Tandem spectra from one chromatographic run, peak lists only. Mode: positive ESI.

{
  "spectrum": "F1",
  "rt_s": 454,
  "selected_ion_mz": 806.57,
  "peakList": [[806.58,547],[806.51,240],[746.69,219],[745.49,267],[745.45,205],[731.84,240],[730.72,322],[719.01,383],[711.63,486],[708.66,253],[706.73,240],[697.10,233],[686.14,267],[682.72,240],[676.74,390],[671.83,171],[671.21,226],[660.74,253],[656.74,171],[656.70,240],[654.81,287],[654.71,267],[625.53,260],[624.52,260],[294.94,322],[184.07,999],[163.75,472],[158.97,287]]
}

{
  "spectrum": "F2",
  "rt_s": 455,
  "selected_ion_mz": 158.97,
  "peakList": [[152.96,563],[146.09,999],[140.97,327],[134.94,572],[132.07,418],[121.03,463],[120.96,518],[106.06,581]]
}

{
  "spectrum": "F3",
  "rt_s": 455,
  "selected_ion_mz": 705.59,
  "peakList": [[667.92,190],[643.99,240],[627.72,232],[625.83,190],[620.74,173],[614.76,223],[586.80,215],[584.80,207],[571.79,190],[561.55,194],[547.79,177],[506.83,202],[502.79,236],[472.00,173],[470.91,211],[458.85,219],[449.27,253],[434.10,219],[340.29,346],[226.95,215],[207.10,228],[193.15,282],[185.08,215],[184.10,261],[184.07,999],[155.01,223],[144.59,215],[133.08,181]]
}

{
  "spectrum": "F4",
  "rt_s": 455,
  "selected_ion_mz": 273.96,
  "peakList": [[272.22,526],[270.42,648],[261.42,403],[255.11,412],[250.96,517],[243.92,561],[234.94,430],[230.41,464],[224.94,289],[222.43,491],[216.94,701],[212.93,350],[212.45,500],[212.02,561],[195.92,359],[178.81,149],[174.91,307],[170.96,999],[170.93,438],[160.08,219],[158.93,543],[152.95,403],[140.93,421]]
}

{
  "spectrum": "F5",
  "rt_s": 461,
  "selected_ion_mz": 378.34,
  "peakList": [[378.36,370],[369.66,205],[357.88,267],[340.88,294],[331.22,240],[330.93,486],[328.86,410],[327.90,267],[320.24,287],[314.90,212],[312.92,643],[312.89,301],[311.92,233],[297.91,198],[295.90,329],[294.91,335],[292.91,712],[278.88,383],[277.89,335],[276.90,630],[274.90,349],[258.88,999],[248.89,308],[240.92,356],[216.92,452],[204.94,404],[136.07,322],[107.09,370]]
}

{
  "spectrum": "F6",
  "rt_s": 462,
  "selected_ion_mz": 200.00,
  "peakList": [[200.00,287],[188.94,255],[177.25,74],[177.23,106],[176.97,664],[175.97,64],[174.97,340],[170.96,303],[158.97,319],[157.05,74],[156.96,516],[154.95,250],[153.97,340],[152.96,292],[150.95,69],[143.02,186],[140.96,526],[138.95,999],[133.97,324],[123.95,186],[122.95,617],[121.10,356],[120.95,531],[116.93,335],[99.99,223]]
}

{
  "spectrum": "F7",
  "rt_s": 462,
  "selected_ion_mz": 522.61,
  "peakList": [[522.60,999],[492.81,184],[464.83,171],[460.81,236],[454.88,232],[442.84,197],[438.84,180],[428.68,189],[425.84,343],[419.18,189],[399.81,249],[388.85,189],[386.84,300],[380.21,223],[360.87,201],[356.90,309],[356.86,227],[344.90,352],[344.86,236],[339.48,236],[312.45,236],[309.24,197],[286.18,266],[279.88,189],[169.05,176],[144.08,257],[135.04,232],[125.96,253]]
}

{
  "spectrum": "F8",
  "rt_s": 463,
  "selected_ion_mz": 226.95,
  "peakList": [[225.11,455],[212.10,268],[200.00,321],[196.09,285],[192.44,526],[192.26,107],[191.96,580],[181.08,473],[170.97,830],[168.07,455],[167.04,330],[161.92,518],[155.93,464],[144.06,705],[142.96,375],[140.96,999],[136.93,518],[130.94,392],[129.98,437],[119.97,428],[101.95,464],[98.96,446],[61.50,54]]
}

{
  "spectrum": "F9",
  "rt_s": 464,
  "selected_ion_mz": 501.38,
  "peakList": [[501.38,999],[499.28,145],[478.84,166],[435.24,175],[433.20,154],[420.84,163],[415.20,136],[413.84,181],[392.48,163],[388.87,136],[386.16,163],[383.19,136],[379.89,202],[370.91,124],[367.18,133],[364.85,124],[361.80,148],[343.16,139],[341.36,169],[320.91,163],[306.04,130],[302.88,154],[301.10,127],[300.88,142],[160.06,196],[159.03,184],[123.05,178],[107.97,172]]
}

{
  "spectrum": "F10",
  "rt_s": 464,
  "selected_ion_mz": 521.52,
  "peakList": [[521.32,610],[519.28,843],[507.99,584],[501.81,597],[499.20,908],[499.01,779],[452.27,519],[445.81,675],[444.84,532],[444.81,999],[443.28,636],[442.50,856],[426.89,480],[424.98,661],[395.49,882],[390.87,960],[389.99,714],[386.20,661],[378.89,597],[374.82,610],[345.80,584],[330.67,714],[327.19,519],[303.11,597],[278.90,610],[193.08,532],[153.09,649],[139.11,532]]
}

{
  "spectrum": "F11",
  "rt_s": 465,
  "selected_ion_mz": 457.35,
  "peakList": [[457.36,999],[433.09,143],[432.87,109],[415.21,132],[412.85,122],[401.21,109],[392.16,117],[387.26,164],[378.88,239],[376.83,140],[375.23,127],[355.22,109],[344.19,96],[340.91,112],[326.87,117],[322.91,189],[322.86,99],[321.24,114],[317.21,93],[313.21,348],[296.87,109],[292.91,99],[292.89,106],[224.91,117],[195.98,127],[177.01,114],[137.06,106],[123.05,164]]
}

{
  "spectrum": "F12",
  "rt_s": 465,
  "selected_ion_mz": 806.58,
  "peakList": [[806.74,92],[806.58,233],[806.42,81],[724.69,162],[705.02,89],[702.70,149],[694.78,103],[680.72,116],[675.73,87],[661.22,162],[655.84,173],[654.79,135],[649.76,95],[644.77,92],[612.81,95],[592.56,103],[582.79,89],[567.51,84],[506.35,76],[478.87,111],[467.30,111],[466.27,87],[399.89,160],[390.84,108],[372.88,95],[185.06,119],[184.08,999],[146.98,79]]
}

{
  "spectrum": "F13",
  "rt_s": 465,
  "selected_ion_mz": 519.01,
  "peakList": [[519.27,695],[517.28,912],[515.95,724],[488.86,652],[476.31,825],[460.83,825],[454.72,854],[439.16,695],[438.79,782],[426.01,739],[424.81,637],[424.49,999],[423.87,767],[404.91,796],[402.85,767],[399.28,869],[393.18,753],[387.16,854],[381.27,767],[366.83,927],[360.02,637],[356.57,637],[354.29,898],[350.89,782],[309.21,695],[281.89,753],[207.03,753],[193.05,869]]
}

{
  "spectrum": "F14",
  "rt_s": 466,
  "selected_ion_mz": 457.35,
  "peakList": [[457.40,209],[457.35,999],[455.36,138],[455.24,141],[419.83,170],[405.25,151],[392.14,177],[387.87,157],[372.82,177],[360.89,196],[358.24,132],[354.85,167],[343.20,138],[331.21,180],[322.87,157],[321.84,218],[302.89,209],[300.88,151],[295.86,238],[258.84,145],[253.19,193],[239.12,135],[220.94,151],[197.09,212],[163.15,167],[160.04,135],[133.00,218],[120.99,170]]
}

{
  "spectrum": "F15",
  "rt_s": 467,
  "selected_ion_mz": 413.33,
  "peakList": [[413.33,999],[397.24,118],[370.89,273],[368.90,124],[352.87,150],[338.17,158],[337.22,134],[336.86,105],[334.86,195],[332.88,124],[331.22,105],[322.21,145],[321.21,110],[320.20,121],[319.20,134],[316.86,137],[313.37,131],[280.05,158],[274.89,126],[264.06,105],[254.97,129],[252.65,131],[251.86,134],[240.10,121],[221.23,103],[180.96,168],[179.07,116],[140.98,147]]
}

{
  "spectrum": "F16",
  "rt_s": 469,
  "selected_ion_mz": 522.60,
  "peakList": [[522.75,91],[522.60,999],[522.52,49],[520.28,53],[499.28,135],[492.81,121],[461.84,97],[458.79,97],[454.94,89],[443.17,80],[428.84,95],[426.84,89],[394.82,87],[385.18,63],[378.89,116],[346.89,104],[340.38,91],[339.61,121],[337.19,91],[336.94,131],[325.22,87],[309.92,93],[292.91,97],[291.88,51],[278.89,78],[263.17,89],[222.03,159],[214.92,121]]
}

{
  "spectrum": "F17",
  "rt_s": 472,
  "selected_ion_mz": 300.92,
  "peakList": [[301.14,287],[300.92,321],[292.94,391],[290.90,339],[268.42,539],[262.93,504],[260.98,356],[258.28,469],[252.91,287],[244.92,339],[235.13,278],[232.93,460],[230.94,565],[222.94,739],[218.92,547],[215.01,339],[212.92,999],[194.91,443],[175.05,643],[166.97,200],[158.19,434],[148.56,52]]
}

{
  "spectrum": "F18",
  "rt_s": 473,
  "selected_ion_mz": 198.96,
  "peakList": [[194.91,232],[187.91,148],[182.11,224],[176.98,663],[176.90,140],[175.98,172],[174.97,999],[171.47,248],[170.09,220],[158.97,448],[157.96,384],[156.96,388],[153.97,228],[152.95,236],[150.96,188],[141.96,192],[140.96,120],[138.95,532],[137.98,296],[136.94,168],[131.97,172],[122.95,248],[116.94,136],[111.96,204]]
}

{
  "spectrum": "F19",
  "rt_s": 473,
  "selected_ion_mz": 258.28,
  "peakList": [[254.96,172],[254.87,379],[252.94,103],[236.95,818],[235.94,603],[234.95,327],[230.94,603],[229.13,534],[225.12,396],[219.94,525],[218.94,732],[214.93,276],[212.92,396],[201.72,164],[200.92,508],[198.92,999],[191.94,655],[176.94,353],[163.48,422],[161.95,388],[161.13,319],[160.97,396],[152.95,379],[144.00,474],[139.07,413],[124.99,155],[122.20,396]]
}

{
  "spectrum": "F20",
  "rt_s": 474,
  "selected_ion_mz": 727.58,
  "peakList": [[725.58,244],[725.52,274],[724.58,323],[724.34,268],[693.67,311],[672.73,268],[668.55,347],[667.51,366],[666.47,402],[652.76,256],[645.75,244],[600.25,353],[593.82,299],[562.84,299],[553.87,250],[542.91,244],[415.26,238],[387.27,366],[364.31,250],[363.29,609],[357.16,311],[339.29,274],[337.28,262],[291.14,305],[289.30,280],[279.23,299],[184.07,999],[158.97,335]]
}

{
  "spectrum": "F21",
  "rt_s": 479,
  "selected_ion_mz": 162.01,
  "peakList": [[159.10,138],[152.96,294],[149.12,245],[148.12,277],[146.09,254],[145.07,192],[144.08,214],[135.11,999],[134.10,254],[130.07,250],[121.08,294],[120.08,268],[106.06,294]]
}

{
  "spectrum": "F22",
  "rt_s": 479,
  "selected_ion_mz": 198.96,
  "peakList": [[194.06,274],[192.98,310],[176.98,338],[174.98,584],[158.97,732],[156.96,999],[156.07,331],[143.95,436],[142.97,436],[141.02,324],[140.96,865],[140.05,464],[138.96,781],[127.05,310],[124.95,289],[122.95,999],[112.94,394],[100.08,380],[70.56,42]]
}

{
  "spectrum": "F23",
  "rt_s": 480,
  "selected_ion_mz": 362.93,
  "peakList": [[363.25,885],[363.12,581],[361.24,552],[352.90,371],[343.88,495],[342.24,333],[338.92,438],[320.89,609],[317.91,628],[316.93,628],[303.16,552],[300.89,495],[282.91,409],[278.90,638],[276.92,657],[264.93,428],[262.25,514],[249.11,504],[248.91,495],[240.06,457],[232.07,495],[230.06,581],[226.95,381],[220.47,428],[188.91,999],[158.97,371],[119.09,571],[106.96,438]]
}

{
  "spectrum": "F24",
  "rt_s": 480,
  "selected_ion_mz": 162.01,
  "peakList": [[162.13,280],[156.98,352],[154.95,512],[153.02,448],[149.12,536],[148.11,999],[145.08,512],[142.99,591],[135.11,503],[134.94,471],[134.10,384],[131.06,328],[122.02,408],[106.06,392],[105.96,320],[105.06,384],[104.05,519],[86.96,360],[74.87,48]]
}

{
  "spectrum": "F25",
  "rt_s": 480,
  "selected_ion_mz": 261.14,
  "peakList": [[261.19,309],[256.97,270],[254.96,476],[245.12,452],[240.95,317],[239.93,365],[236.94,428],[234.95,357],[230.94,420],[218.94,999],[212.94,484],[206.88,396],[203.91,523],[201.96,595],[201.44,143],[200.93,468],[194.91,452],[192.44,507],[185.08,491],[182.99,444],[147.00,523],[134.94,389],[124.97,317],[87.91,48]]
}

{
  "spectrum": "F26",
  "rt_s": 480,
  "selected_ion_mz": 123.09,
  "peakList": [[108.08,491],[107.07,390],[106.07,999]]
}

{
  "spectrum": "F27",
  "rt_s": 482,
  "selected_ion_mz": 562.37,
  "peakList": [[562.37,999],[560.81,395],[560.49,470],[560.46,462],[559.41,403],[559.12,353],[545.05,369],[517.30,361],[507.51,428],[504.22,386],[503.82,395],[498.51,479],[482.81,378],[478.80,344],[475.26,411],[469.81,462],[455.95,428],[424.91,344],[389.92,353],[381.30,411],[370.88,395],[311.23,428],[296.89,386],[253.18,537],[221.14,604],[220.94,470],[179.07,479],[144.08,537]]
}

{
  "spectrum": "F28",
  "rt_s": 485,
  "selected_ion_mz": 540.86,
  "peakList": [[541.24,396],[540.87,927],[538.29,594],[516.53,396],[507.50,486],[501.89,459],[499.00,369],[498.50,999],[495.11,450],[479.82,477],[456.79,549],[454.22,378],[452.86,666],[451.51,540],[446.85,414],[442.48,360],[433.49,621],[428.87,441],[404.92,783],[394.86,342],[336.93,360],[283.10,369],[280.92,378],[270.98,387],[226.95,369],[225.11,342],[210.09,387],[200.96,477]]
}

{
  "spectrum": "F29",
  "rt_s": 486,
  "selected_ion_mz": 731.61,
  "peakList": [[729.93,178],[715.53,144],[648.76,158],[598.80,151],[580.78,184],[570.79,161],[558.78,194],[556.23,168],[550.80,134],[549.37,137],[532.53,215],[524.79,151],[461.88,134],[460.81,137],[438.84,164],[410.87,137],[340.30,194],[339.29,215],[338.28,117],[331.94,201],[320.20,117],[313.29,148],[309.14,121],[305.91,111],[185.10,174],[185.07,198],[184.08,999],[158.97,161]]
}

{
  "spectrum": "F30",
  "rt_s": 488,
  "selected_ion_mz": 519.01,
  "peakList": [[519.41,459],[519.35,550],[518.86,724],[518.83,560],[517.35,520],[517.25,387],[516.39,398],[516.29,398],[500.31,642],[490.33,469],[474.85,489],[460.84,560],[454.86,387],[452.83,591],[447.85,520],[422.82,520],[420.84,652],[402.74,500],[381.30,816],[380.92,673],[368.84,489],[364.28,377],[362.88,999],[360.25,377],[249.16,540],[211.09,652],[205.12,449],[176.98,632]]
}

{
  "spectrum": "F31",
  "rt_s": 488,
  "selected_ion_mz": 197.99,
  "peakList": [[195.90,419],[194.91,307],[187.08,447],[186.28,147],[177.02,91],[176.98,293],[175.98,363],[174.97,999],[168.96,342],[156.96,726],[155.06,398],[140.96,300],[139.95,349],[138.95,685]]
}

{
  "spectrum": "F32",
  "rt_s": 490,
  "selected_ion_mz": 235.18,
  "peakList": [[234.99,274],[221.55,342],[206.05,643],[200.95,876],[194.45,766],[158.93,616],[157.93,410],[134.94,999],[104.01,766]]
}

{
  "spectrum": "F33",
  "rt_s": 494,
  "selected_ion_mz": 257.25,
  "peakList": [[254.96,504],[254.83,513],[254.44,238],[234.93,385],[232.05,477],[222.95,477],[218.93,458],[198.92,999],[194.91,321],[186.93,440],[183.73,55],[172.94,522],[159.08,422],[158.93,321],[158.09,578],[157.93,687]]
}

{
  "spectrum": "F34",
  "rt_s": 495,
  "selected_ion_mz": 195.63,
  "peakList": [[189.05,384],[174.97,999],[162.01,285],[156.97,580],[138.95,580],[135.97,330],[126.94,473],[116.93,490],[106.07,482],[104.95,446],[103.96,419]]
}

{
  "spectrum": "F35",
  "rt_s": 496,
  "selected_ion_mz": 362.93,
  "peakList": [[363.26,956],[363.15,430],[361.37,397],[361.26,441],[361.17,365],[345.23,430],[334.90,355],[324.93,548],[320.91,483],[317.20,419],[313.20,322],[300.89,999],[298.85,612],[291.90,387],[289.86,730],[279.22,333],[278.89,505],[277.23,483],[274.90,730],[268.96,591],[254.89,473],[251.05,355],[249.11,387],[232.07,387],[227.02,473],[226.95,494],[184.07,419],[158.97,441]]
}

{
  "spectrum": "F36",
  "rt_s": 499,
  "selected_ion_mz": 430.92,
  "peakList": [[431.26,314],[431.21,289],[404.85,214],[382.89,302],[370.88,258],[370.23,302],[361.23,270],[351.17,346],[343.12,258],[337.23,421],[335.16,289],[333.89,270],[331.93,377],[319.26,264],[319.22,383],[319.19,295],[303.93,364],[302.23,195],[301.21,295],[300.89,465],[300.31,276],[299.21,232],[271.00,239],[266.90,308],[256.91,226],[226.95,999],[158.97,559],[109.06,258]]
}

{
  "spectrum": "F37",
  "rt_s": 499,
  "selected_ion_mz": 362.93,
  "peakList": [[363.21,415],[363.17,330],[361.29,407],[361.26,330],[360.27,356],[341.25,483],[323.89,381],[322.34,313],[320.91,407],[317.12,381],[305.10,364],[300.95,500],[297.23,440],[279.17,407],[278.87,364],[272.53,440],[268.89,483],[264.27,389],[261.60,491],[232.93,432],[230.94,423],[226.95,322],[206.09,398],[202.01,559],[184.08,407],[162.02,356],[158.97,999],[124.02,466]]
}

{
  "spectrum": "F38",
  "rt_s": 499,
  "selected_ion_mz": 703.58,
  "peakList": [[703.61,114],[703.46,120],[700.49,130],[609.54,165],[587.36,241],[566.53,140],[562.54,143],[549.81,124],[544.82,155],[543.49,127],[429.86,143],[408.86,127],[398.19,117],[377.22,127],[364.26,323],[362.94,127],[340.29,127],[339.29,428],[298.92,117],[294.93,155],[279.27,171],[247.25,120],[226.96,155],[185.16,120],[184.08,999],[158.96,114],[125.00,174],[121.10,203]]
}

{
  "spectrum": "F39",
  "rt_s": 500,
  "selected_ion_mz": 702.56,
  "peakList": [[660.81,445],[654.50,400],[635.69,390],[631.12,472],[607.25,400],[587.82,463],[563.52,381],[562.55,445],[534.74,409],[499.16,400],[488.83,400],[464.32,445],[430.92,590],[419.36,381],[419.26,436],[371.23,481],[364.27,436],[342.37,418],[340.28,581],[339.30,536],[313.29,381],[298.19,454],[294.96,718],[271.12,427],[226.95,944],[185.08,454],[184.08,999],[166.09,608]]
}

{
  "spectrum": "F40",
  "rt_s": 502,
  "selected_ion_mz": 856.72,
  "peakList": [[856.72,589],[854.60,247],[845.80,236],[802.74,281],[780.69,286],[741.15,399],[739.10,281],[726.72,247],[724.68,281],[715.67,264],[710.82,275],[706.74,247],[646.75,258],[645.04,320],[632.78,275],[607.76,286],[568.81,202],[498.91,225],[381.30,213],[345.20,309],[244.93,331],[226.95,275],[204.09,236],[185.07,281],[184.08,999],[167.98,298],[147.10,337],[125.00,225]]
}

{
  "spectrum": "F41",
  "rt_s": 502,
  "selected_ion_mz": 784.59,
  "peakList": [[784.60,216],[781.47,130],[781.20,147],[740.49,121],[720.14,161],[677.93,164],[674.70,155],[672.73,147],[660.74,138],[657.78,173],[645.23,141],[611.79,167],[604.54,144],[599.81,127],[581.86,130],[558.81,121],[536.87,184],[499.32,161],[475.29,118],[466.86,132],[447.91,124],[423.94,130],[337.29,158],[308.91,253],[236.15,155],[226.95,130],[221.54,167],[184.07,999]]
}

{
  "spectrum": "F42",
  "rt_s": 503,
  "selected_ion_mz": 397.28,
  "peakList": [[395.19,445],[366.87,476],[360.26,297],[359.24,640],[354.90,343],[351.16,367],[345.21,304],[343.20,343],[342.25,663],[341.31,429],[341.24,999],[323.23,890],[323.13,507],[306.93,515],[284.90,429],[267.28,390],[248.03,367],[245.66,523],[230.93,375],[226.16,437],[223.05,874],[210.07,336],[194.94,343],[149.02,382],[138.06,609],[131.00,991],[112.99,382],[112.03,468]]
}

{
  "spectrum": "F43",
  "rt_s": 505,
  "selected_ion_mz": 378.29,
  "peakList": [[376.25,385],[376.21,314],[359.25,328],[343.99,428],[342.32,628],[342.24,357],[341.24,335],[324.23,471],[314.60,335],[313.22,357],[312.91,314],[308.91,285],[298.41,492],[295.90,457],[292.89,328],[286.28,335],[279.17,335],[276.90,285],[267.27,285],[264.26,335],[245.66,421],[245.16,999],[240.92,357],[227.07,392],[217.15,385],[175.95,371],[123.11,314],[112.03,542]]
}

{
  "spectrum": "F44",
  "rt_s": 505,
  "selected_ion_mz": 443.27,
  "peakList": [[397.28,127],[395.31,115],[391.29,107],[385.26,121],[378.27,92],[377.26,121],[363.26,117],[360.53,111],[360.26,123],[359.25,570],[344.86,127],[342.24,107],[341.48,100],[341.24,999],[338.91,92],[326.58,105],[323.22,133],[322.85,105],[321.21,90],[299.20,119],[277.19,137],[255.14,98],[251.13,119],[244.96,107],[237.11,111],[220.97,105],[167.02,117],[113.00,111]]
}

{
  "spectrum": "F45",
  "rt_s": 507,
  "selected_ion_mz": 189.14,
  "peakList": [[159.10,416],[158.97,298],[149.12,381],[136.08,270],[134.40,402],[134.10,999],[133.65,229],[120.07,215],[97.00,250]]
}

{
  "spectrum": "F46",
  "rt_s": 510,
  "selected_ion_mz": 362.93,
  "peakList": [[363.29,233],[363.25,271],[361.26,195],[361.15,181],[360.94,52],[360.82,76],[353.04,128],[323.24,162],[323.21,219],[315.19,157],[305.14,105],[301.88,328],[300.89,471],[293.18,57],[278.91,285],[275.13,219],[248.29,29],[232.06,276],[231.43,257],[230.06,219],[227.16,262],[226.96,319],[217.04,176],[214.92,252],[158.96,999],[142.86,143]]
}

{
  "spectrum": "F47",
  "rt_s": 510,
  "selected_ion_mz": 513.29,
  "peakList": [[511.58,280],[511.37,168],[511.24,210],[510.57,999],[466.26,154],[466.01,172],[465.26,235],[464.87,203],[457.13,151],[451.16,168],[416.30,179],[398.88,154],[381.32,161],[362.87,140],[330.91,161],[310.92,151],[308.91,140],[305.01,196],[295.10,231],[256.97,161],[240.93,144],[226.95,354],[210.12,235],[158.96,182],[156.94,207],[156.19,151],[154.10,186],[137.47,144]]
}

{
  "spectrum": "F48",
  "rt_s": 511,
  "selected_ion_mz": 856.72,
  "peakList": [[856.73,300],[854.73,147],[854.68,160],[796.74,133],[786.15,188],[772.64,123],[760.43,126],[741.73,170],[724.72,198],[720.70,123],[720.26,147],[718.73,123],[718.21,188],[671.52,136],[663.20,225],[624.23,194],[606.84,191],[590.86,123],[541.88,126],[536.85,123],[534.85,143],[441.30,119],[413.88,170],[381.31,133],[326.90,119],[191.13,181],[184.07,999],[158.97,341]]
}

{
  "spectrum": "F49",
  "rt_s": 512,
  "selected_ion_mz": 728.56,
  "peakList": [[728.53,418],[725.53,401],[725.45,393],[681.52,459],[653.83,442],[625.27,377],[591.45,508],[588.77,467],[585.77,532],[536.31,442],[481.84,369],[458.84,467],[456.83,401],[449.25,377],[418.87,418],[366.31,385],[365.14,426],[339.29,524],[337.28,884],[324.90,606],[313.27,401],[307.30,491],[253.10,385],[184.07,999],[179.04,410],[135.00,369],[131.09,385],[117.09,434]]
}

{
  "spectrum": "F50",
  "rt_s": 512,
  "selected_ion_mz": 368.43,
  "peakList": [[368.43,999],[352.16,300],[349.18,383],[326.17,258],[258.10,416],[213.05,416],[210.97,391],[176.89,50],[154.94,558],[131.01,325],[123.11,100],[123.04,408]]
}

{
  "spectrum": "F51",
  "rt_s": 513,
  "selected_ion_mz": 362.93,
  "peakList": [[363.25,999],[363.19,318],[362.92,81],[361.19,194],[361.15,381],[324.88,250],[323.87,243],[315.89,406],[305.12,187],[302.90,169],[300.89,849],[294.95,225],[294.43,300],[279.94,237],[278.91,287],[264.27,306],[249.11,350],[246.92,268],[242.06,262],[226.95,312],[213.06,131],[171.49,37],[158.97,911],[149.03,250]]
}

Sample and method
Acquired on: maXis
This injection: run type: blank
Data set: CF sinusitis samples
Keywords: cystic fibrosis, sinusitis, sputum
